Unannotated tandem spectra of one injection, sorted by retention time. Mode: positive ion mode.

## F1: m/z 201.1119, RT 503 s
strong (>30%): 183.1110 129.0652
medium (5-30%): 111.1065 155.0475 170.9909 147.0808 169.0663
weak (<5%): 173.0653 157.0610 165.1820

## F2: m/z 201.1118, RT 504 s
strong (>30%): 183.1008 129.0849
medium (5-30%): 111.0853 155.0599 171.0291 147.0924 169.0175
weak (<5%): 101.1267 173.0768 157.0281 165.1857

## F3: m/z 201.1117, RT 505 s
strong (>30%): 183.0998 129.0839 111.1134
medium (5-30%): 155.0756 171.0157 147.0815 169.0287
weak (<5%): 173.0345 157.0208 101.0724

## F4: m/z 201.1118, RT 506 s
strong (>30%): 183.0824 129.0745 111.1080
medium (5-30%): 155.0686 171.0103 147.0450 169.0616
weak (<5%): 173.1695 157.0346 101.1182 165.1837 153.1255

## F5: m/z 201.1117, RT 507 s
strong (>30%): 183.0909 129.0806
medium (5-30%): 111.1062 155.0426 170.9872 169.1349 147.0903
weak (<5%): 156.9940 101.1137 173.0534 165.1573 153.1562

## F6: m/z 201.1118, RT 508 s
strong (>30%): 183.1257 129.0699
medium (5-30%): 111.0946 155.0721 170.9702 147.0818 169.1001
weak (<5%): 173.0880 157.0178 153.1390 165.1304

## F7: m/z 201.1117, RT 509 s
strong (>30%): 183.0489 129.0513
medium (5-30%): 111.0788 155.0095 170.9990 147.0472 169.0333
weak (<5%): 157.0088 173.0406 165.0419 153.0809 184.0796

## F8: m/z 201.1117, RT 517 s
strong (>30%): 183.1004 129.0873
medium (5-30%): 111.0977 155.0488 170.9940 147.0147 169.0021
weak (<5%): 101.1238 157.0315 173.1573 172.0795 153.1119

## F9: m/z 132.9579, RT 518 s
strong (>30%): 88.9790 101.0208
medium (5-30%): 87.0708 105.0897 86.1076 115.0661 88.0045
weak (<5%): 89.9786 97.0728

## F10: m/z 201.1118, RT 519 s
strong (>30%): 183.0839 129.0939
medium (5-30%): 111.0921 155.0138 171.0449 147.0546 169.0515
weak (<5%): 101.1222 173.1935 157.0067 165.0661 153.1656

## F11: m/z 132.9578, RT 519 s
strong (>30%): 88.9933 101.0185
medium (5-30%): 87.0680 86.1114 105.0936 88.0426
weak (<5%): 90.0043 115.0845

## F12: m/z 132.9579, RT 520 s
strong (>30%): 88.9980 101.0148
medium (5-30%): 87.0774 86.1057 105.0641 88.0591 115.0617
weak (<5%): 90.1062

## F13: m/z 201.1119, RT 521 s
strong (>30%): 183.1628 129.1124
medium (5-30%): 111.1401 155.1085 147.0753 169.0667 171.0561
weak (<5%): 101.1290 173.1120

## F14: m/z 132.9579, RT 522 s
strong (>30%): 88.9636 100.9982
medium (5-30%): 87.0435 86.1109 105.0877
weak (<5%): 114.9512 88.0552 90.0902 97.0338

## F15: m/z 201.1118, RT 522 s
strong (>30%): 183.1027 129.0565
medium (5-30%): 111.0974 155.0542 147.1082 169.0275 171.0241
weak (<5%): 173.1017 101.1138 157.0084 153.1244 165.1874

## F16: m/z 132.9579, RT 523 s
strong (>30%): 88.9759 101.0087
medium (5-30%): 87.0625 105.0799 115.0996
weak (<5%): 88.0487 91.1139 89.9910 97.1110

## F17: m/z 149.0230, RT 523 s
strong (>30%): 120.9839
medium (5-30%): 117.0093 107.1202 131.0757
weak (<5%): 119.0263 135.0632

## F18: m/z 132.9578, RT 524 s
strong (>30%): 88.9544 101.0119
medium (5-30%): 87.0504 88.0351 115.0979
weak (<5%): 90.0767 97.0763

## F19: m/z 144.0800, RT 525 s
strong (>30%): 127.1311 112.0543 126.1190 84.1108 117.0931 116.1110
medium (5-30%): 101.0846 99.1298 111.1311 115.1520 100.0781 103.0180
weak (<5%): 118.1465

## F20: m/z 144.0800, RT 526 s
strong (>30%): 127.0530 112.1059 98.0594 117.1481
medium (5-30%): 126.1373 101.0252 116.0948
weak (<5%): 99.9937 102.0131 112.9382 118.0816

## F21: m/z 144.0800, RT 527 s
strong (>30%): 127.0929 117.1517 112.0320
medium (5-30%): 126.0600 116.0981 101.0049 84.0959
weak (<5%): 60.0153 128.1667 118.0118

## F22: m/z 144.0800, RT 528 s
strong (>30%): 127.1288 112.0489 117.1346
medium (5-30%): 99.0657 101.0365
weak (<5%): 100.0963 102.0795 115.0937 141.0997 83.0874 121.0938

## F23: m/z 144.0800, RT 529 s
strong (>30%): 127.1021 117.1156
medium (5-30%): 98.0657
weak (<5%): 100.1048 118.1203 128.0110

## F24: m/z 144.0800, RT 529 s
strong (>30%): 127.0514 117.0938
medium (5-30%): 112.1425 99.1035 84.1001 101.0491 102.1123
weak (<5%): 100.0985

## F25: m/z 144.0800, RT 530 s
strong (>30%): 127.1449
medium (5-30%): 117.1397 126.1696
weak (<5%): 111.0846

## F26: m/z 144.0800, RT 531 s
strong (>30%): 127.0368 112.0257 117.1416
medium (5-30%): 84.1103 102.0748 101.0605 85.1032
weak (<5%): 115.0578 117.8612 113.0803 73.0788 127.8761

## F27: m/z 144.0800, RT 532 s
strong (>30%): 127.0347 112.1087 117.0849
medium (5-30%): 98.1378 99.1249 101.0248 103.0765
weak (<5%): 100.0948 115.0059 76.1009 118.0391 110.1438

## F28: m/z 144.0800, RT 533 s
strong (>30%): 127.0913
medium (5-30%): 112.1498
weak (<5%): 101.0199 100.1204 113.0576 106.0378 88.1256

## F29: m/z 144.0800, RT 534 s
strong (>30%): 127.1258 112.0782
medium (5-30%): 99.0861 84.0815 126.1647
weak (<5%): 116.1369 84.8805 129.1281

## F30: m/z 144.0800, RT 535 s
strong (>30%): 127.0532 99.1164 112.0357
medium (5-30%): 98.1301 117.1447 126.0791 102.1278 100.9698
weak (<5%): 85.9988 129.1194 85.0389 100.0494

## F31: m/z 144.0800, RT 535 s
strong (>30%): 127.0167 112.1367 99.0249 98.0948
medium (5-30%): 126.1528 84.0914 101.0843 117.1407 116.1580 102.0968
weak (<5%): 113.1225 115.0178 85.0652 100.0670 109.1242

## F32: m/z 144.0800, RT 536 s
strong (>30%): 127.0445
medium (5-30%): 112.0652 99.1243 98.1001 126.1316 101.0800 117.0735 85.0867 116.1205
weak (<5%): 102.0105 113.1523 109.0879

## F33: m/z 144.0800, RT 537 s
strong (>30%): 127.0396 99.0676 112.0796
medium (5-30%): 126.0702 100.9780 117.1107 116.1420 102.0922
weak (<5%): 113.1492 115.0303

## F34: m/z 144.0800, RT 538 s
strong (>30%): 127.0641 112.1173
medium (5-30%): 99.0938 98.1342 101.0339
weak (<5%): 113.1223 115.0873

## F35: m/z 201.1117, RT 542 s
strong (>30%): 183.1034 129.0657
medium (5-30%): 111.0746 169.0700 147.0350 155.0605 173.0715 156.9139
weak (<5%): 101.1279 186.0493 170.9646 165.1312

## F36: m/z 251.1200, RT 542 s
strong (>30%): 222.9603
medium (5-30%): 218.9763 233.1384 204.9360
weak (<5%): 191.0534 207.0458 209.0288 193.1729 237.0920 215.0901

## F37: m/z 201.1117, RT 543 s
strong (>30%): 183.0883 129.0446
medium (5-30%): 111.0679 147.0691 168.9786
weak (<5%): 155.0179 173.0804 156.9864 170.9722 186.1835

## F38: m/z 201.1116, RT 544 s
strong (>30%): 183.1045 129.0411
medium (5-30%): 111.0675 147.0598 169.0858 173.1665 155.0591
weak (<5%): 171.0589 186.1332 157.1060 101.1079 165.1536

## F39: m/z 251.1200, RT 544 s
strong (>30%): 223.0072
medium (5-30%): 218.9942 233.1714 204.9602 191.0073 207.0162
weak (<5%): 209.0169

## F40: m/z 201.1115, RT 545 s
strong (>30%): 183.0639 129.0418
medium (5-30%): 111.0674 147.0305 169.0358 155.0614
weak (<5%): 101.0788 157.0632 173.1076 170.9967 186.1028 165.1021

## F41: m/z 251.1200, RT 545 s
strong (>30%): 223.0010
medium (5-30%): 218.9883 233.1232 204.9732 191.0402
weak (<5%): 209.0854 236.9519 206.9807

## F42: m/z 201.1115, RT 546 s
strong (>30%): 183.1045 129.0850
medium (5-30%): 111.0975 169.1371 147.0640
weak (<5%): 155.0661 173.0854 157.1078 171.1381 165.1697 186.1004

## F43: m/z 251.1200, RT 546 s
strong (>30%): 222.9884
medium (5-30%): 218.9821 233.1257 204.9730 190.9298 207.0318
weak (<5%): 208.9969 237.0631 206.1058

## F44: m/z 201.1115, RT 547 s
strong (>30%): 183.0980 129.0605
medium (5-30%): 111.1017 169.0600 147.0958
weak (<5%): 101.1271 173.1101 171.0750 155.0606 157.0837 165.1800 186.0660 153.1099

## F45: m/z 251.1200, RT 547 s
strong (>30%): 223.0005
medium (5-30%): 218.9995 233.1384 204.9673 190.9081 207.0631 209.0439
weak (<5%): 237.1158 206.0383

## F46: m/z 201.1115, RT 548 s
strong (>30%): 183.0818 129.0746
medium (5-30%): 111.0805 169.0137 146.9977 155.0179
weak (<5%): 173.0817 157.0293 171.0530 101.0950 165.0828 186.1098 145.1862 159.1832

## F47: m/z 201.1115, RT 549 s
strong (>30%): 183.1129 129.0958
medium (5-30%): 111.0838 169.0396 155.0331 147.0670
weak (<5%): 173.0861 171.0791 157.1154 186.2116 165.2161

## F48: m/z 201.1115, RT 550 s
strong (>30%): 183.1122 129.0625
medium (5-30%): 111.1142 169.1310 147.0549 155.0629
weak (<5%): 171.0334 173.1365 157.0328 186.1131 114.1279 165.1612

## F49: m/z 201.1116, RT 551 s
strong (>30%): 183.0958 129.0659
medium (5-30%): 111.0725 169.0675 147.1846 155.0565
weak (<5%): 170.9970 157.0137 173.0401 101.1146 165.1439 186.1049

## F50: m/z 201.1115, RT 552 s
strong (>30%): 183.1033 129.0536
medium (5-30%): 111.0867 169.0667 147.0933 155.0409
weak (<5%): 173.0370 101.0702 171.0341 156.9781 165.1181 183.9008

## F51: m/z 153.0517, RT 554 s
strong (>30%): 121.0777 135.0919 125.0710
medium (5-30%): 107.1013 111.1097 136.0231 139.1519 97.0716
weak (<5%): 123.0691 117.1094 122.0915

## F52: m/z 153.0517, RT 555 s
strong (>30%): 121.0416 135.0598 125.0656
medium (5-30%): 107.1076 109.1073 93.0801 139.0395 95.0770
weak (<5%): 83.0975 81.0906 79.1133 136.0967 123.1651

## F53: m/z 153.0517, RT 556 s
strong (>30%): 121.0447 135.0619 125.0873
medium (5-30%): 111.1308 107.1454 139.1132 97.1153 95.1177
weak (<5%): 83.0968 136.0755 110.1474

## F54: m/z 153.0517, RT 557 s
strong (>30%): 121.0724 135.0849 125.0874
medium (5-30%): 107.1433 111.1159 93.1221 139.0801 97.1358 136.0734
weak (<5%): 123.1671

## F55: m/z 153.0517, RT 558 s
strong (>30%): 121.0709 135.1067 125.1496
medium (5-30%): 111.1363 139.1219 136.1644
weak (<5%): 123.0715

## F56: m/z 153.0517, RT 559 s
strong (>30%): 121.0915 135.0966 125.0853
medium (5-30%): 111.1089 107.1458 139.0102 97.1152 136.1281
weak (<5%): 81.0517 123.0662

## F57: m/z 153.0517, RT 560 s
strong (>30%): 121.0958 135.1086 125.1546
medium (5-30%): 139.1053 93.0840 136.1241
weak (<5%): 83.1088 123.1523

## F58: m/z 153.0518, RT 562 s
strong (>30%): 121.0429 135.0338 125.0950
medium (5-30%): 111.0840 107.0939 109.0941 139.1501
weak (<5%): 136.0564 83.0635 96.9794 81.0691 95.0202 123.0642 79.0970

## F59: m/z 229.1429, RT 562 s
strong (>30%): 211.1352 147.0972 129.1010
medium (5-30%): 193.1215 111.1423 197.0618
weak (<5%): 201.1168 199.1057 187.1315 183.0737 186.1591 185.0877

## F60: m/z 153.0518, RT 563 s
strong (>30%): 121.1254 135.1104 125.1205
medium (5-30%): 111.1318 139.0717
weak (<5%): 123.0130 124.1599 136.1510

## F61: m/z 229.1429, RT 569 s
strong (>30%): 211.1548 147.1086 129.1012
medium (5-30%): 193.1620 111.1008 197.0562 181.1197
weak (<5%): 141.1445 201.1371 183.0978 187.1872 199.0847

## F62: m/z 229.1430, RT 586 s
strong (>30%): 211.1493 147.0616 129.1016
medium (5-30%): 193.1199 111.0912 197.0486
weak (<5%): 185.0826 101.1411 141.0719 183.1880 187.1572 201.1221

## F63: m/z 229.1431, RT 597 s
strong (>30%): 211.1652 147.0732 129.1036
medium (5-30%): 193.1691 111.0895 201.0669 197.0593 141.1362
weak (<5%): 185.1465 183.0911 186.0667 187.0792 173.1961 199.1669 169.1743

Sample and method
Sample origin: Homo sapiens
Mass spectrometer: LTQ Orbitrap Velos (Thermo Scientific)
Sample: material: maternal plasma
Study: MetaboLights MTBLS146 - GNPS Pregnancy-Induced Metabolic Phenotype Variations in Maternal Plasma
Accession: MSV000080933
